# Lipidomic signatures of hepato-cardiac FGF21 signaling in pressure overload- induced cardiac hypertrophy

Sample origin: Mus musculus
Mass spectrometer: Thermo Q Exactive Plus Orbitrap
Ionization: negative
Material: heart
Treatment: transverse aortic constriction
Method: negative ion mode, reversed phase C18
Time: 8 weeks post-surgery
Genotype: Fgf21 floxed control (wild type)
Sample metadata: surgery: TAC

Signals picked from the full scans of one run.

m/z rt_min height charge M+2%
849.5984 10.96 2.2e5 - -
946.5855 10.96 1.7e5 - -
980.5394 10.96 1.4e5 - -
822.5801 10.96 1.3e5 1 -
340.8598 10.96 6.8e4 - -
870.6240 10.96 6.7e4 - -
303.0073 10.96 6.0e4 - -
725.6424 10.98 1.3e5 - -
176.0706 10.98 6.1e4 - -
778.5767 11.00 3.8e5 1 16
844.5938 11.00 1.1e5 - -
527.0347 11.00 6.2e4 - -
205.0085 11.00 6.2e4 - -
607.0594 11.00 5.8e4 - -
461.0435 11.00 5.8e4 - -
251.1400 11.01 7.1e4 - -
176.9970 11.01 6.4e4 - -
212.9973 11.02 6.9e4 - -
308.9980 11.04 6.3e4 - -
463.0226 11.04 5.7e4 - -
230.9879 11.05 6.0e4 - -
342.8555 11.06 1.1e5 - -
180.9724 11.06 7.0e4 - -
319.0024 11.08 6.3e4 - -
746.6154 11.09 9.6e4 - -
431.0160 11.14 5.7e4 - -
567.0280 11.14 5.7e4 - -
627.5323 11.15 1.5e5 - -
724.5200 11.15 8.4e4 - -
845.5913 11.17 5.7e4 - -
768.5558 11.19 1.7e5 1 -
359.8461 11.19 8.6e4 - -
330.8575 11.24 1.9e5 - -
572.4327 11.24 6.6e4 - -
882.6243 11.25 3.6e5 - -
230.9879 11.25 6.0e4 - -
228.9051 11.27 6.7e4 - -
883.6276 11.28 1.9e5 1 -
265.0106 11.30 7.2e4 - -
909.6434 11.30 7.1e4 - -
